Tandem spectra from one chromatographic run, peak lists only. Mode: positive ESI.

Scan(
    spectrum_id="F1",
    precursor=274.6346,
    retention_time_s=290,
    ms2=[(265.1739, 132), (257.1079, 999), (256.0993, 490), (255.0897, 471), (242.0883, 239), (231.0977, 270), (230.1088, 201), (223.9453, 132), (217.0972, 122), (215.0700, 145), (205.0724, 138), (203.0765, 129), (198.9370, 138), (178.1015, 148), (177.1035, 214), (172.1216, 132), (133.0779, 129), (128.1068, 157), (120.0441, 682), (119.0589, 122), (117.0592, 154), (115.9517, 157)]
)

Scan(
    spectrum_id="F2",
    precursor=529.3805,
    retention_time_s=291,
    ms2=[(483.3947, 999), (482.4438, 406), (482.3817, 603), (474.1433, 356), (467.1357, 603), (424.3630, 356), (369.3020, 485), (365.8259, 583), (342.2570, 732), (301.8572, 534), (296.0279, 376), (290.0147, 336), (288.8936, 574), (265.0540, 326), (258.9012, 445), (250.1812, 435), (235.1285, 524), (199.1560, 415), (186.9240, 524), (140.1484, 860), (124.1145, 366), (123.1121, 425)]
)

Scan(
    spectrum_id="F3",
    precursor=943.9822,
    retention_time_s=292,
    ms2=[(939.2578, 423), (812.4500, 999), (745.0944, 317), (713.1683, 355), (707.0955, 317), (618.1699, 375), (616.6814, 413), (608.1606, 624), (607.1794, 432), (607.1401, 577), (606.1558, 864), (600.1622, 384), (584.1927, 471), (561.1766, 365), (497.1965, 384), (493.1028, 327), (442.1472, 384), (389.0892, 327), (381.1216, 442), (371.0595, 336), (321.1288, 346), (203.0594, 375)]
)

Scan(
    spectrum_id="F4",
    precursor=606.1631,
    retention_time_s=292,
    ms2=[(606.1687, 585), (565.1298, 249), (562.1790, 299), (476.0562, 230), (468.0866, 249), (465.0815, 235), (449.1209, 226), (444.8836, 203), (403.9905, 216), (349.0224, 207), (333.1117, 193), (322.1250, 433), (321.1200, 999), (287.0767, 203), (285.1140, 189), (277.1235, 345), (275.0948, 189), (264.2541, 193), (250.0182, 249), (217.0909, 235), (195.1041, 207), (175.8440, 221)]
)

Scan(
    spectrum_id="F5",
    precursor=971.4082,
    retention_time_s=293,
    ms2=[(499.2128, 50), (498.2099, 294), (497.2074, 999), (443.1566, 43), (442.1535, 155), (212.0952, 24)]
)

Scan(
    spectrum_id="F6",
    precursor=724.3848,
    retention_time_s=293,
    ms2=[(603.6685, 52), (499.2157, 75), (498.2090, 395), (497.2731, 54), (497.2087, 999), (496.8802, 53), (474.1400, 67), (443.1646, 88), (442.1524, 368), (419.0009, 69), (396.0296, 44), (393.2343, 59), (385.0094, 50), (365.8830, 53), (364.2288, 51), (319.9922, 49), (213.0924, 52), (212.0951, 175), (188.2051, 46), (184.1075, 57), (160.8545, 49), (123.0547, 48)]
)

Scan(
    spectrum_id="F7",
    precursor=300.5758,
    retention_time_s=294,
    ms2=[(264.0648, 333), (251.0863, 377), (248.0739, 999), (230.0656, 320), (224.0556, 402), (222.0395, 320), (221.0745, 377), (212.9882, 358), (212.7878, 327), (208.0645, 327), (199.0746, 383), (198.0520, 402), (196.0300, 446), (195.0569, 352), (187.0492, 327), (180.0469, 396), (178.0163, 484), (160.0075, 427), (147.0414, 339), (134.0278, 339), (120.0813, 339), (103.0549, 346)]
)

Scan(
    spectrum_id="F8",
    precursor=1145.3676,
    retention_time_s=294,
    ms2=[(1105.3555, 134), (929.1116, 145), (771.0903, 130), (699.1954, 130), (620.7907, 141), (619.6210, 170), (587.1810, 181), (585.1862, 185), (584.1909, 329), (576.1404, 152), (548.9947, 130), (538.2245, 134), (514.1760, 239), (512.8536, 134), (498.2202, 148), (497.2051, 999), (440.5287, 174), (438.1300, 261), (437.1137, 156), (419.0906, 127), (417.1209, 141), (245.2826, 145)]
)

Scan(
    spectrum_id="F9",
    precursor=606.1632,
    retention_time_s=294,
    ms2=[(606.1613, 554), (506.3300, 425), (475.1232, 406), (471.1102, 396), (442.1259, 445), (434.1476, 425), (432.1267, 445), (418.1092, 574), (392.1581, 396), (351.0222, 455), (321.1218, 633), (304.0951, 603), (295.0562, 524), (286.8509, 386), (285.1061, 495), (257.1157, 999), (232.1172, 495), (222.0847, 465), (215.9817, 415), (212.0926, 445), (203.0907, 406), (176.1821, 514)]
)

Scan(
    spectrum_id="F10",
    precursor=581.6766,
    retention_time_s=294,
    ms2=[(558.1870, 164), (510.6924, 140), (497.2058, 409), (494.1953, 134), (490.5783, 131), (442.1434, 140), (438.1313, 295), (437.1183, 999), (381.0752, 140), (327.1379, 158), (307.1152, 140), (284.1371, 143), (280.0475, 224), (264.1863, 167), (259.1350, 155), (244.0840, 137), (229.0554, 161), (213.1001, 128), (212.0895, 134), (207.0466, 131), (170.0624, 179), (126.8635, 134)]
)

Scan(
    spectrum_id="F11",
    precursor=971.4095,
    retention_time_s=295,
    ms2=[(499.2117, 44), (498.2096, 258), (497.2079, 999), (443.1555, 34), (442.1526, 149), (212.0930, 19)]
)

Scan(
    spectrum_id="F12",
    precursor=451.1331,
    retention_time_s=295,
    ms2=[(357.1204, 273), (260.0779, 169), (260.0554, 313), (259.0671, 424), (258.0619, 999), (210.0582, 381), (206.0997, 349), (202.1173, 320), (201.1017, 230), (198.0567, 169), (176.0819, 169), (166.0868, 349), (158.0999, 288), (157.0855, 172), (156.0186, 183), (155.0172, 722), (149.0611, 194), (147.0849, 169), (145.0787, 187), (120.0823, 877), (103.0574, 198), (100.0943, 169)]
)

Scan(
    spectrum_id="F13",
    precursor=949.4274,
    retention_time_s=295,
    ms2=[(499.2134, 39), (498.2088, 125), (497.2059, 359), (497.0891, 19), (477.2332, 53), (476.2267, 343), (475.2243, 999), (474.1229, 15), (444.1624, 19), (443.1596, 40), (442.1512, 61), (287.1211, 16), (286.1171, 74), (285.1130, 421), (259.1285, 16), (258.1214, 168), (257.1200, 771), (212.0927, 30), (201.0572, 34), (197.0996, 14), (192.1238, 38), (191.1191, 328)]
)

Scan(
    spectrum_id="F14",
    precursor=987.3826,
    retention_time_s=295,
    ms2=[(747.2101, 63), (515.1815, 210), (514.1856, 447), (513.1775, 999), (513.0208, 56), (512.1871, 68), (511.1877, 51), (510.2275, 83), (508.0650, 49), (498.2166, 90), (497.2084, 147), (494.6957, 63), (487.7009, 61), (475.1756, 56), (458.1193, 115), (433.8664, 50), (295.7816, 50), (285.1077, 50), (273.1082, 51), (243.0499, 56), (242.9009, 49), (210.9599, 47)]
)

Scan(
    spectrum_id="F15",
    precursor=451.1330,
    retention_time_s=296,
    ms2=[(357.1304, 146), (350.2132, 119), (342.0670, 119), (262.0746, 111), (260.0533, 265), (259.0630, 318), (258.0610, 825), (211.0608, 115), (210.0594, 508), (206.0981, 130), (202.1120, 399), (201.1068, 121), (198.0604, 115), (166.0865, 134), (156.0269, 169), (155.0151, 556), (145.0823, 115), (131.0522, 115), (130.0656, 111), (120.0820, 999), (111.0556, 341), (102.0375, 150)]
)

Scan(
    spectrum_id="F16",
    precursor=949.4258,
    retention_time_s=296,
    ms2=[(499.2068, 48), (498.2088, 341), (497.2060, 999), (496.1140, 49), (494.2114, 35), (486.7063, 55), (477.2269, 98), (476.2257, 302), (475.2234, 781), (444.1536, 45), (443.1424, 38), (442.1519, 113), (405.6723, 33), (286.1231, 113), (285.1116, 320), (258.1205, 103), (257.1196, 562), (220.0693, 33), (212.0909, 57), (192.1259, 61), (191.1173, 228), (190.7941, 35)]
)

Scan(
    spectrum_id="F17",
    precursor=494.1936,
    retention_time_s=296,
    ms2=[(474.1430, 52), (446.1462, 52), (443.1601, 133), (442.1512, 718), (439.1503, 38), (372.1006, 24), (275.1011, 34), (257.1130, 32), (257.0835, 30), (248.0770, 45), (240.0872, 46), (231.7711, 25), (230.0654, 45), (225.0504, 34), (213.0983, 100), (212.0932, 999), (198.0936, 27), (197.0719, 28), (185.0805, 25), (184.0422, 27), (170.0600, 48), (156.0434, 55)]
)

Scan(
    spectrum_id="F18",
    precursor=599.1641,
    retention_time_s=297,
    ms2=[(471.0827, 67), (410.9124, 55), (344.0281, 60), (314.0986, 61), (280.0507, 134), (271.0558, 59), (270.0503, 303), (269.0551, 73), (268.0543, 999), (262.1359, 51), (234.0876, 212), (233.0846, 788), (232.8966, 51), (232.0772, 465), (232.0363, 57), (231.8742, 53), (177.0760, 60), (149.0974, 50), (146.0247, 98), (140.1821, 60), (138.9953, 141), (130.0598, 83)]
)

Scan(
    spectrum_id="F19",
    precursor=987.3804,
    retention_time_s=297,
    ms2=[(972.6578, 52), (855.0532, 52), (537.1422, 72), (516.2211, 48), (515.1804, 156), (514.1864, 203), (513.1821, 999), (498.2249, 91), (497.2026, 244), (494.2082, 51), (476.2167, 57), (475.2139, 58), (473.1293, 69), (471.0839, 55), (465.3990, 51), (443.1642, 80), (442.1757, 57), (370.9904, 48), (326.0622, 46), (266.7511, 64), (247.9673, 52), (239.7623, 60)]
)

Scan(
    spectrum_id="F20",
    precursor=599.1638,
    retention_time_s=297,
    ms2=[(498.0827, 54), (470.0959, 90), (282.0543, 52), (280.0532, 90), (271.0488, 70), (270.0510, 211), (269.0537, 171), (268.0538, 706), (234.0877, 130), (233.0847, 999), (232.0771, 907), (211.1880, 51), (203.0423, 46), (189.9921, 51), (185.0685, 74), (172.9973, 45), (147.0243, 47), (146.0239, 123), (140.9903, 121), (138.9957, 82), (130.0867, 130), (125.8276, 56)]
)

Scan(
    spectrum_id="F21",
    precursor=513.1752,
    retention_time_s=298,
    ms2=[(513.1827, 999), (481.2157, 574), (459.2409, 457), (458.1194, 765), (428.1059, 436), (367.9756, 531), (342.9215, 436), (319.9996, 436), (275.0485, 414), (256.0204, 584), (251.0153, 627), (236.0356, 425), (228.0707, 531), (220.9737, 436), (210.0413, 446), (197.9975, 468), (183.9669, 595), (181.9666, 606), (160.0703, 606), (138.9359, 478), (136.9304, 468), (102.0430, 638)]
)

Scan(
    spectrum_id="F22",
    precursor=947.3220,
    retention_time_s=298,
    ms2=[(594.0002, 110), (508.0866, 94), (499.2961, 120), (498.2079, 485), (497.2054, 999), (497.0982, 208), (496.1046, 285), (495.0992, 457), (475.2114, 137), (473.1052, 139), (443.8680, 104), (443.1544, 110), (442.1527, 243), (425.1420, 96), (415.1108, 120), (396.0134, 104), (353.0757, 94), (339.0845, 98), (326.0500, 98), (211.0578, 90), (210.0512, 198), (184.0370, 112)]
)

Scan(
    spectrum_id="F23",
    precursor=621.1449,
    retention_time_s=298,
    ms2=[(621.1520, 999), (583.3189, 189), (549.1387, 230), (423.1335, 288), (403.2027, 193), (367.1057, 185), (354.1047, 312), (353.1356, 193), (353.0929, 255), (347.0762, 193), (329.0375, 185), (321.9673, 197), (309.7714, 210), (308.1025, 440), (298.0823, 210), (297.0935, 193), (270.0998, 399), (254.0529, 185), (238.0549, 251), (225.0735, 197), (224.0214, 185), (201.0647, 189)]
)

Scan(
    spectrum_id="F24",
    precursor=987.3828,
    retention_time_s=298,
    ms2=[(886.0042, 245), (754.1964, 284), (708.4719, 239), (577.4453, 342), (544.2339, 271), (519.0873, 284), (517.0743, 245), (513.1960, 219), (499.2093, 239), (498.2028, 735), (497.2613, 219), (497.2028, 999), (494.1107, 284), (473.1168, 226), (455.2659, 245), (442.1502, 393), (371.0670, 219), (370.9601, 290), (352.3805, 284), (327.0620, 264), (307.9735, 251), (249.9897, 271)]
)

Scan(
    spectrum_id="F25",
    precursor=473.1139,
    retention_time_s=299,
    ms2=[(473.1184, 96), (330.0894, 56), (329.0633, 69), (328.0464, 82), (327.0543, 178), (326.0525, 338), (285.1108, 76), (258.1196, 184), (257.1177, 999), (230.1231, 72), (229.1237, 154), (217.1094, 57), (215.1087, 125), (213.1277, 74), (202.0604, 142), (201.0553, 395), (194.9793, 62), (192.1228, 93), (191.1177, 201), (173.0649, 76), (117.0732, 51), (103.0532, 104)]
)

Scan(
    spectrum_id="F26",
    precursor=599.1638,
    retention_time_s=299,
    ms2=[(472.0830, 94), (425.0894, 108), (348.6549, 95), (346.0472, 88), (280.0643, 86), (271.0481, 136), (270.0489, 176), (269.0585, 472), (268.0570, 723), (265.0283, 90), (260.1326, 94), (234.0868, 191), (233.0836, 999), (232.0768, 665), (204.0336, 86), (147.0294, 84), (140.9941, 162), (130.0874, 252), (130.0725, 125), (127.9644, 88), (120.0486, 86), (105.0282, 88)]
)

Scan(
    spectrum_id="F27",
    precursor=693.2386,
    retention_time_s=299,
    ms2=[(569.0833, 99), (495.1208, 97), (389.1079, 88), (388.0030, 99), (342.1004, 86), (341.1040, 141), (317.8456, 117), (278.1588, 130), (277.2119, 86), (277.1562, 962), (261.0482, 82), (259.0655, 229), (258.0632, 999), (235.1867, 80), (210.0555, 139), (169.0840, 154), (155.0170, 132), (152.1067, 88), (139.0840, 84), (113.0808, 90), (112.1072, 86), (112.0755, 450)]
)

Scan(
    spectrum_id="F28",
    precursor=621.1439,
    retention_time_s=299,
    ms2=[(567.2900, 860), (548.9951, 815), (535.1449, 584), (464.4771, 768), (450.0668, 691), (386.9648, 891), (359.2211, 584), (352.0947, 938), (329.0380, 599), (321.0008, 584), (309.1137, 768), (297.0906, 584), (288.9246, 722), (270.1000, 753), (262.9748, 784), (254.0851, 599), (240.9476, 999), (224.0289, 676), (198.0399, 615), (140.9918, 737), (122.1072, 661), (113.9715, 907)]
)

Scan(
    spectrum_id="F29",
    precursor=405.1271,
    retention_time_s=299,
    ms2=[(388.1559, 236), (376.1533, 198), (370.1710, 154), (307.0910, 343), (299.1077, 193), (290.0743, 159), (289.0811, 405), (280.8623, 154), (280.0924, 174), (279.0918, 203), (272.8912, 179), (268.0273, 222), (262.0824, 540), (261.0862, 999), (260.1005, 169), (242.9196, 217), (218.0371, 251), (211.1131, 217), (206.9136, 217), (200.2390, 183), (196.0451, 246), (185.0756, 169)]
)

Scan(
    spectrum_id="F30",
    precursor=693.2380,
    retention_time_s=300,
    ms2=[(389.1104, 48), (281.0913, 42), (278.1592, 132), (277.1547, 797), (261.0691, 58), (260.1306, 42), (260.0584, 107), (259.0646, 258), (258.1024, 60), (258.0632, 999), (212.0539, 40), (210.0602, 145), (183.9997, 51), (169.0881, 46), (167.0813, 42), (166.0854, 62), (155.0171, 66), (130.0919, 43), (114.0863, 43), (113.0834, 73), (112.0775, 831), (104.0555, 65)]
)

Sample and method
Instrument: maXis
Preparation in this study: Compounds diluted from 10 mM DMSO stock to 10 µM in methanol; Kinetex C18 column, 7 min water-acetonitrile gradient with 0.1% formic acid; maXis qTOF, positive ESI, data-dependent MS/MS.
This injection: run type: standard; method: Bruker maXis qTOF, positive ESI, C18 reversed phase LC-MS/MS; material: natural product library compound MLS001160036
Data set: NIH Natural Products Library
Accession: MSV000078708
